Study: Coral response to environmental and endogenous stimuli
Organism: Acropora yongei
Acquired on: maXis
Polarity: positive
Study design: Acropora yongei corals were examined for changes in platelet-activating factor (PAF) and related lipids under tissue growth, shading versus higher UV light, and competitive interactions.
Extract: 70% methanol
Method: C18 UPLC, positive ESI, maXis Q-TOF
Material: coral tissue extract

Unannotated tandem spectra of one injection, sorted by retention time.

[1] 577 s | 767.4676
{"mz_array": [158.966, 159.968, 184.071, 200.949, 226.954, 228.962, 280.897, 294.942, 336.930, 362.927, 382.944, 424.882, 430.914, 498.905, 567.882, 577.791, 608.911, 634.900, 683.901, 749.419, 763.431, 767.459], "intensity_array": [17, 16, 17, 18, 100, 21, 15, 16, 24, 47, 22, 18, 75, 89, 19, 16, 14, 18, 24, 14, 14, 41]}

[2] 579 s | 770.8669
{"mz_array": [174.945, 184.074, 200.950, 226.952, 227.954, 228.957, 294.939, 295.935, 345.233, 362.930, 363.927, 364.936, 380.955, 403.174, 407.920, 430.914, 444.964, 488.862, 489.104, 767.447, 767.954, 768.459], "intensity_array": [12, 11, 12, 100, 20, 18, 30, 13, 12, 41, 12, 11, 11, 13, 13, 22, 14, 11, 12, 22, 15, 22]}

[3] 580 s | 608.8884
{"mz_array": [135.009, 158.965, 200.952, 226.951, 228.963, 235.145, 242.938, 265.967, 292.899, 336.846, 336.923, 356.077, 378.907, 396.909, 413.368, 417.221, 420.854, 428.845, 465.291, 486.840, 556.342, 605.369], "intensity_array": [7, 6, 100, 16, 6, 9, 7, 9, 6, 6, 10, 6, 6, 7, 9, 7, 7, 7, 8, 7, 7, 6]}

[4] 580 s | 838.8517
{"mz_array": [158.968, 200.953, 201.958, 226.952, 228.957, 294.942, 295.942, 301.220, 336.929, 362.925, 363.919, 366.883, 372.877, 416.863, 430.912, 498.908, 499.871, 547.156, 567.906, 568.893, 599.381, 780.571], "intensity_array": [24, 20, 19, 80, 18, 45, 16, 15, 20, 91, 20, 16, 18, 15, 100, 68, 17, 17, 17, 16, 16, 21]}

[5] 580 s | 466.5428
{"mz_array": [107.969, 135.000, 158.960, 180.011, 190.084, 195.094, 197.968, 203.119, 204.110, 226.947, 240.263, 242.289, 259.121, 262.925, 271.316, 320.870, 329.251, 330.242, 348.899, 425.017, 450.421, 464.512], "intensity_array": [88, 70, 100, 44, 44, 42, 51, 74, 75, 53, 49, 88, 60, 39, 45, 48, 61, 51, 55, 49, 68, 71]}

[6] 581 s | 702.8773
{"mz_array": [117.096, 125.138, 158.966, 200.950, 216.921, 226.952, 294.942, 294.984, 296.987, 362.928, 430.896, 430.922, 431.830, 447.309, 466.527, 490.840, 527.399, 529.463, 635.396, 640.825, 665.754, 669.420], "intensity_array": [15, 10, 29, 9, 12, 100, 12, 11, 9, 46, 10, 9, 9, 9, 8, 10, 11, 8, 9, 8, 8, 10]}

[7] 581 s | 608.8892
{"mz_array": [200.953, 201.954, 226.952, 230.928, 242.944, 265.912, 265.957, 268.956, 270.978, 290.886, 298.911, 320.866, 336.925, 339.170, 367.260, 371.161, 376.942, 378.920, 446.893, 488.862, 593.301, 605.433], "intensity_array": [100, 8, 30, 9, 8, 7, 6, 8, 6, 8, 6, 6, 15, 10, 8, 6, 6, 8, 8, 8, 6, 6]}

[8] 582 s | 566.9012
{"mz_array": [90.977, 158.964, 162.046, 209.085, 211.130, 226.952, 227.957, 228.957, 235.126, 237.114, 252.868, 263.128, 267.078, 295.152, 299.307, 301.214, 311.310, 320.859, 335.193, 365.896, 383.056, 430.917], "intensity_array": [13, 52, 6, 6, 6, 100, 12, 8, 6, 8, 7, 6, 6, 6, 6, 7, 7, 6, 6, 6, 7, 7]}

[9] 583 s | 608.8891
{"mz_array": [129.990, 139.016, 150.143, 156.145, 158.965, 188.991, 200.951, 218.957, 226.953, 227.956, 265.961, 266.972, 268.948, 270.979, 336.926, 337.858, 404.910, 416.977, 466.876, 489.307, 556.825, 606.868], "intensity_array": [8, 8, 11, 9, 8, 8, 100, 11, 23, 10, 9, 10, 10, 16, 34, 9, 10, 8, 11, 9, 9, 9]}

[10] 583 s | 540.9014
{"mz_array": [123.038, 158.966, 184.106, 193.114, 200.857, 200.952, 202.995, 207.098, 226.951, 239.967, 270.049, 274.920, 300.889, 301.974, 310.932, 336.928, 340.218, 404.850, 471.225, 471.298, 497.427, 539.352], "intensity_array": [10, 15, 9, 10, 8, 100, 7, 8, 13, 10, 7, 10, 7, 7, 7, 15, 7, 8, 9, 8, 7, 8]}

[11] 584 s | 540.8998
{"mz_array": [90.975, 128.953, 132.987, 135.006, 158.967, 164.146, 165.055, 174.958, 178.062, 189.139, 200.955, 207.904, 226.953, 332.858, 336.945, 337.862, 338.891, 411.206, 481.275, 537.609, 538.593, 539.207], "intensity_array": [9, 9, 10, 24, 9, 10, 11, 8, 10, 9, 100, 10, 9, 12, 10, 11, 10, 9, 10, 8, 9, 11]}

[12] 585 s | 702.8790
{"mz_array": [163.072, 200.956, 226.952, 228.961, 231.086, 263.129, 294.937, 294.962, 308.878, 317.067, 319.158, 362.927, 363.931, 368.891, 370.874, 392.316, 430.913, 432.253, 473.336, 486.296, 537.176, 583.497], "intensity_array": [6, 7, 100, 7, 6, 6, 13, 7, 6, 6, 7, 29, 9, 6, 6, 6, 20, 7, 7, 8, 7, 8]}

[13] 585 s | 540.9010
{"mz_array": [122.924, 132.988, 133.987, 135.003, 158.962, 200.953, 201.960, 203.004, 203.259, 216.927, 226.944, 235.133, 250.992, 267.066, 336.941, 339.129, 378.908, 387.161, 474.289, 538.343, 539.253, 539.343], "intensity_array": [11, 10, 11, 14, 17, 100, 13, 13, 10, 13, 12, 13, 12, 17, 22, 13, 14, 10, 10, 17, 10, 15]}

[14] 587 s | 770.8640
{"mz_array": [129.990, 135.002, 184.074, 200.957, 226.952, 227.947, 230.970, 251.127, 294.935, 354.910, 362.929, 363.926, 414.271, 429.992, 430.908, 431.921, 439.150, 452.074, 498.164, 500.864, 567.878, 661.412], "intensity_array": [9, 10, 17, 10, 100, 8, 8, 7, 21, 8, 42, 15, 9, 8, 24, 10, 9, 8, 8, 8, 7, 9]}

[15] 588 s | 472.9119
{"mz_array": [200.952, 201.951, 216.933, 221.971, 226.947, 265.961, 265.987, 268.957, 270.975, 283.105, 290.869, 291.899, 310.917, 336.933, 341.158, 362.925, 371.161, 404.918, 432.993, 454.268, 471.319, 471.372], "intensity_array": [100, 9, 7, 8, 19, 9, 10, 7, 15, 8, 9, 11, 11, 15, 11, 7, 9, 7, 9, 11, 7, 8]}

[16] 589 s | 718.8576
{"mz_array": [158.964, 159.963, 188.105, 226.953, 307.924, 309.137, 310.931, 362.934, 404.910, 430.925, 436.853, 446.878, 446.924, 447.899, 466.526, 466.872, 467.526, 514.888, 517.429, 583.900, 584.824, 647.576], "intensity_array": [15, 18, 18, 100, 14, 15, 17, 17, 31, 16, 15, 17, 24, 39, 14, 14, 15, 15, 15, 20, 13, 18]}

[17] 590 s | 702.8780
{"mz_array": [158.965, 200.953, 226.952, 227.948, 294.942, 362.929, 366.902, 466.545], "intensity_array": [14, 4, 100, 4, 9, 15, 4, 4]}

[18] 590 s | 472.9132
{"mz_array": [133.982, 135.002, 158.962, 200.953, 201.972, 202.989, 226.957, 227.955, 253.872, 266.968, 268.955, 270.974, 303.154, 336.914, 358.865, 360.310, 364.048, 402.287, 409.206, 471.293, 471.330, 471.365], "intensity_array": [9, 7, 23, 100, 8, 20, 8, 12, 8, 11, 8, 8, 8, 10, 10, 9, 11, 9, 7, 9, 8, 10]}

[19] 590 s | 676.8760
{"mz_array": [158.964, 177.166, 200.951, 201.953, 202.969, 226.955, 241.971, 265.966, 269.899, 293.175, 320.873, 336.924, 337.847, 338.971, 360.189, 378.915, 392.244, 405.231, 423.271, 469.930, 489.280, 540.228], "intensity_array": [43, 20, 61, 18, 17, 67, 18, 21, 15, 16, 17, 100, 16, 17, 20, 16, 17, 15, 17, 15, 17, 15]}

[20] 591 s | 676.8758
{"mz_array": [200.953, 226.952, 226.989, 265.962, 268.944, 270.977, 319.118, 336.926, 362.918, 368.180, 380.948, 404.909, 451.283, 469.925, 472.906, 480.323, 498.826, 498.892, 540.888, 566.882, 608.875, 641.545], "intensity_array": [45, 52, 15, 26, 21, 19, 20, 100, 19, 15, 15, 92, 20, 22, 48, 17, 15, 15, 15, 16, 15, 16]}

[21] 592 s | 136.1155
{"mz_array": [91.054, 92.049, 93.073, 104.050, 106.066, 107.072, 108.081, 117.062, 118.063, 119.064, 120.082, 121.089, 122.092, 124.076, 134.098, 136.112], "intensity_array": [5, 5, 8, 5, 31, 6, 4, 5, 4, 5, 52, 100, 14, 7, 25, 24]}

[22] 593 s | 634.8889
{"mz_array": [90.977, 107.961, 117.090, 121.062, 226.952, 227.956, 228.945, 284.332, 294.942, 295.949, 351.193, 352.888, 362.926, 364.930, 391.303, 404.917, 413.263, 414.271, 430.914, 445.375, 450.873, 498.906], "intensity_array": [20, 12, 22, 10, 100, 20, 10, 10, 22, 17, 12, 10, 79, 11, 10, 12, 11, 10, 40, 10, 14, 20]}

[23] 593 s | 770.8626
{"mz_array": [148.083, 158.962, 161.022, 184.070, 200.955, 226.952, 294.937, 306.898, 362.927, 363.927, 413.222, 430.915, 432.837, 439.899, 498.906, 566.912, 582.872, 588.768, 623.851, 626.886, 698.013, 709.840], "intensity_array": [9, 20, 11, 7, 8, 100, 19, 8, 52, 9, 9, 36, 8, 9, 13, 7, 7, 13, 8, 7, 8, 8]}

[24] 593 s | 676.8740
{"mz_array": [158.968, 200.958, 226.952, 265.962, 270.980, 294.944, 336.929, 337.931, 362.928, 381.193, 404.916, 404.956, 405.906, 406.968, 413.263, 466.532, 469.923, 472.897, 474.941, 494.860, 540.890, 566.897], "intensity_array": [15, 22, 42, 15, 16, 26, 100, 14, 20, 12, 43, 17, 15, 13, 26, 12, 19, 52, 13, 12, 20, 11]}

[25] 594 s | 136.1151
{"mz_array": [45.980, 91.056, 93.069, 94.067, 96.080, 103.053, 104.050, 105.059, 106.066, 107.076, 116.056, 117.060, 118.070, 119.074, 120.081, 121.088, 122.092, 123.091, 132.082, 134.096], "intensity_array": [4, 7, 6, 11, 5, 7, 6, 5, 32, 6, 6, 6, 11, 12, 43, 100, 12, 6, 7, 20]}

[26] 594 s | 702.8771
{"mz_array": [135.002, 158.966, 203.037, 226.952, 227.960, 270.986, 271.982, 276.925, 294.944, 302.950, 302.992, 338.924, 346.254, 362.930, 430.916, 431.198, 432.914, 436.911, 437.864, 466.528, 521.348, 570.870], "intensity_array": [5, 12, 5, 100, 13, 6, 5, 6, 26, 6, 5, 5, 7, 29, 6, 5, 5, 5, 5, 5, 6, 5]}

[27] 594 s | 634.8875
{"mz_array": [128.953, 135.002, 158.968, 165.083, 226.951, 227.962, 235.133, 249.160, 265.964, 294.936, 311.243, 362.926, 362.979, 363.933, 430.917, 431.907, 491.378, 498.896, 499.919, 557.883, 566.884, 570.855], "intensity_array": [8, 8, 8, 7, 100, 7, 8, 7, 8, 15, 6, 68, 7, 12, 58, 7, 6, 14, 6, 8, 7, 6]}

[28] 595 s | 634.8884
{"mz_array": [158.968, 193.081, 197.973, 226.952, 228.956, 294.942, 328.151, 362.928, 363.935, 404.222, 430.915, 431.871, 437.872, 480.127, 495.471, 499.893, 514.897, 566.870, 573.559, 612.751, 633.150, 633.206], "intensity_array": [17, 5, 5, 100, 6, 10, 5, 33, 7, 5, 25, 5, 5, 5, 5, 4, 5, 6, 5, 5, 5, 5]}

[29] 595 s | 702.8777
{"mz_array": [129.985, 158.966, 160.847, 216.927, 226.952, 294.935, 295.952, 310.913, 356.866, 360.873, 362.924, 363.931, 430.842, 430.912, 433.515, 466.524, 493.228, 500.450, 524.023, 539.835, 550.560, 566.878], "intensity_array": [5, 26, 6, 6, 100, 26, 5, 6, 5, 8, 44, 6, 6, 20, 6, 6, 5, 6, 8, 6, 8, 7]}

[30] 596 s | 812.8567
{"mz_array": [150.136, 158.964, 226.951, 242.926, 265.961, 362.919, 377.282, 404.917, 409.170, 430.917, 469.915, 472.895, 473.898, 474.935, 540.882, 542.927, 579.964, 608.887, 667.794, 676.871, 744.854, 809.055], "intensity_array": [18, 24, 100, 24, 21, 25, 21, 22, 18, 26, 30, 33, 20, 29, 31, 19, 26, 21, 19, 20, 19, 18]}
